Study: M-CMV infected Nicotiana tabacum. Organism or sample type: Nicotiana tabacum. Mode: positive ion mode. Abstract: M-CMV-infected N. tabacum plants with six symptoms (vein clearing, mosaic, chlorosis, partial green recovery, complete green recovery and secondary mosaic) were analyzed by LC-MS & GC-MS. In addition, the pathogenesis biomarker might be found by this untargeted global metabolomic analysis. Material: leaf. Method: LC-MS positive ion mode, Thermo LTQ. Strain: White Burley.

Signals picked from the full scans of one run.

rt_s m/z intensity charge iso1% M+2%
368 855.8 1.4e4 - - -
369 980.1 3.4e4 1 86 -
369 961.2 3.1e4 - - -
369 688.5 2.1e4 - - -
369 965.8 5.4e4 1 72 -
369 997.5 1.9e4 1 97 -
369 911.7 1.9e4 - - -
369 736.4 1.9e4 - - -
369 898.8 1.4e4 - - -
369 961.7 5.1e4 - - -
369 568.6 3.8e4 - - -
369 883.4 1.9e4 1 65 -
369 390.8 1.5e4 - - -
370 569.6 2.5e4 1 25 -
370 223.4 1.5e4 - - -
370 937.9 1.4e4 - - -
370 908.3 5.5e4 - - -
370 984.1 1.7e4 - - -
370 899.9 1.5e4 - - -
371 960.3 2.1e4 - - -
371 834.6 1.8e4 - - -
371 850.7 3.3e4 - - -
371 875.8 2.6e4 - - -
372 882.0 3.2e4 - - -
372 983.1 3.2e4 - - -
372 639.8 2.8e4 - - -
372 295.3 2.7e4 - - -
372 301.3 2.7e4 - - -
372 864.7 2.2e4 1 62 -
372 796.7 2.2e4 - - -
372 863.4 2.1e4 - - -
372 890.7 2.1e4 - - -
372 849.8 1.9e4 - - -
372 536.2 1.9e4 - - -
372 916.7 1.8e4 - - -
372 815.8 1.6e4 1 67 -
372 892.5 1.6e4 - - -
372 998.2 1.6e4 - - -
372 832.4 1.5e4 - - -
372 903.9 7.9e4 - - -
372 702.5 6.4e4 - - -
372 853.7 2.6e4 - - -
373 905.3 3.8e4 - - -
373 192.9 2.5e4 - - -
373 668.4 1.7e4 - - -
373 935.8 1.4e4 - - -
373 878.8 2.8e4 - - -
373 908.8 2.7e4 - - -
373 664.5 2.0e4 - - -
373 388.2 1.6e4 - - -
373 591.5 3.3e4 1 48 -
373 862.6 2.4e4 - - -
373 703.6 2.2e4 1 40 -
373 792.4 1.8e4 - - -
373 957.6 1.6e4 - - -
373 782.1 1.6e4 - - -
374 851.8 3.0e4 - - -
374 909.7 2.6e4 - - -
374 930.4 2.6e4 - - -
374 950.6 1.9e4 - - -
374 224.3 1.4e4 - - -
374 846.5 2.9e4 - - -
374 850.1 2.9e4 - - -
374 790.1 2.4e4 - - -
374 956.0 1.9e4 1 65 -
374 864.4 1.8e4 - - -
374 993.6 1.4e4 - - -
374 685.3 1.3e4 - - -
375 844.7 1.7e4 - - -
375 894.5 1.6e4 - - -
375 924.8 1.4e4 - - -
375 95.5 6.1e4 - - -
375 767.7 4.0e4 - - -
375 876.8 3.7e4 - - -
375 925.8 3.1e4 - - -
375 874.8 3.0e4 - - -
375 640.6 2.0e4 1 61 -
375 667.4 1.9e4 - - -
375 893.6 1.8e4 - - -
375 900.8 1.7e4 - - -
375 896.4 1.7e4 - - -
375 955.2 1.5e4 - - -
375 954.1 1.5e4 - - -
375 224.0 1.4e4 - - -
376 845.5 3.3e4 - - -
376 637.6 2.8e4 - - -
376 901.7 2.6e4 - - -
376 192.2 2.0e4 - - -
376 206.1 2.0e4 - - -
376 894.8 1.8e4 - - -
376 951.7 1.7e4 - - -
376 847.6 1.5e4 - - -
376 922.7 1.4e4 - - -
376 628.8 1.4e4 - - -
376 902.8 5.4e4 - - -
376 871.8 5.1e4 - - -
376 872.7 5.0e4 1 59 -
376 863.9 1.9e4 - - -
376 789.7 1.8e4 - - -
376 953.7 1.7e4 1 80 -
